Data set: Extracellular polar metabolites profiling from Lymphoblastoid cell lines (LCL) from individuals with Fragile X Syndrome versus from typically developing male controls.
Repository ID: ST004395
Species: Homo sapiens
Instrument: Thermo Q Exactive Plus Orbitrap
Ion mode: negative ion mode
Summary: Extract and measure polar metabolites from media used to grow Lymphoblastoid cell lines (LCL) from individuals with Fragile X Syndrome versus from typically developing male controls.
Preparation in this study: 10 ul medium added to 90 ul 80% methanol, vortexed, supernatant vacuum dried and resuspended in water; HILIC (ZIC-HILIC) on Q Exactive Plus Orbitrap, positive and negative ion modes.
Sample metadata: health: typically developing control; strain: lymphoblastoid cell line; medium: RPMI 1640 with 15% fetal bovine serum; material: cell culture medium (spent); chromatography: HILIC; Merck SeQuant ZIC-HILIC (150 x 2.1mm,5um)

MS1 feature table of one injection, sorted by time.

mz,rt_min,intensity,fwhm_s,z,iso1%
172.062,9.88,2.7e5,6,-,-
187.062,9.88,2.5e5,6,-,-
93.008,9.88,2.2e5,6,-,-
149.046,9.88,2.2e5,6,-,-
160.051,9.88,2.2e5,6,-,-
144.056,9.88,2.1e5,6,-,-
202.073,9.88,2.1e5,6,-,-
119.024,9.88,2.1e5,6,-,-
173.046,9.88,2.0e5,6,-,-
174.946,9.88,2.0e5,71,-,-
146.035,9.88,1.9e5,6,-,-
210.078,9.88,1.8e5,6,-,-
116.024,9.88,1.7e5,6,-,-
190.073,9.88,1.7e5,6,-,-
133.040,9.88,1.7e5,6,-,-
158.046,9.88,1.6e5,6,-,-
184.062,9.88,1.5e5,7,-,-
196.062,9.88,1.4e5,6,-,-
434.864,9.88,1.4e5,40,-,-
201.077,9.88,1.4e5,10,-,-
214.073,9.88,1.4e5,6,-,-
89.013,9.88,1.4e5,4,-,-
213.089,9.88,1.3e5,6,-,-
228.089,9.88,1.3e5,3,-,-
185.082,9.88,1.3e5,7,-,-
135.055,9.88,1.3e5,6,-,-
108.038,9.88,1.3e5,7,-,-
156.056,9.88,1.3e5,6,-,-
225.089,9.88,1.3e5,4,-,-
183.067,9.88,1.2e5,6,-,-
212.093,9.88,1.2e5,4,-,-
182.996,9.88,1.2e5,30,-,-
119.060,9.88,1.2e5,6,-,-
200.093,9.88,1.2e5,6,-,-
188.057,9.88,1.1e5,6,-,-
147.029,9.88,1.1e5,13,-,-
180.882,9.88,1.0e5,23,-,-
211.073,9.88,1.0e5,6,-,-
243.100,9.88,8.9e4,3,-,-
226.073,9.88,8.8e4,3,-,-
158.035,9.88,8.8e4,6,-,-
191.057,9.88,8.8e4,9,-,-
158.071,9.88,8.4e4,10,-,-
223.073,9.88,8.3e4,3,-,-
169.051,9.88,8.1e4,6,-,-
174.066,9.88,8.0e4,22,-,-
229.084,9.88,7.9e4,3,-,-
204.088,9.88,7.7e4,6,-,-
191.093,9.88,7.7e4,6,-,-
241.084,9.88,7.6e4,4,-,-
255.100,9.88,7.6e4,3,-,-
205.072,9.88,7.4e4,4,-,-
239.105,9.88,7.2e4,4,-,-
199.073,9.88,7.1e4,6,-,-
230.068,9.88,6.5e4,4,-,-
203.093,9.88,6.3e4,7,-,-
224.094,9.88,6.3e4,4,-,-
232.084,9.88,6.2e4,3,-,-
253.084,9.88,5.9e4,5,-,-
240.089,9.88,5.9e4,3,-,-
165.077,9.88,5.7e4,7,-,-
282.111,9.88,5.3e4,4,-,-
613.960,9.88,5.1e4,19,-,-
227.104,9.88,5.1e4,4,-,-
244.084,9.88,5.1e4,4,-,-
257.116,9.88,5.0e4,4,-,-
220.083,9.88,5.0e4,6,-,-
269.116,9.88,4.9e4,4,-,-
240.100,9.88,4.8e4,4,-,-
152.985,9.91,3.1e5,14,-,-
179.049,9.91,6.9e4,6,-,-
196.885,9.91,6.7e4,25,-,-
554.825,9.93,5.0e4,40,-,-
220.976,9.95,1.0e5,14,-,-
294.825,9.95,7.3e4,17,1,7
131.045,10.00,5.8e4,11,-,-
124.006,10.00,4.7e4,12,-,-
108.019,10.03,2.4e5,10,-,-
110.035,10.03,1.9e5,14,-,-
138.066,10.03,1.1e5,10,-,-
221.030,10.03,1.0e5,16,-,-
146.054,10.03,8.3e4,9,-,-
139.050,10.03,8.0e4,10,-,-
135.030,10.03,7.6e4,12,-,-
120.019,10.03,7.2e4,13,-,-
161.082,10.03,7.1e4,14,-,-
160.062,10.03,7.0e4,12,-,-
164.082,10.03,6.8e4,16,-,-
165.077,10.03,6.4e4,7,-,-
135.066,10.03,6.1e4,7,-,-
199.062,10.03,5.7e4,9,-,-
174.078,10.03,5.6e4,10,-,-
176.046,10.03,5.5e4,7,-,-
140.045,10.03,5.4e4,7,-,-
148.062,10.03,5.4e4,9,-,-
191.093,10.03,5.3e4,9,-,-
205.072,10.03,4.9e4,7,-,-
137.046,10.03,4.9e4,7,-,-
178.050,10.05,1.3e5,16,-,-
138.030,10.05,6.5e4,10,-,-
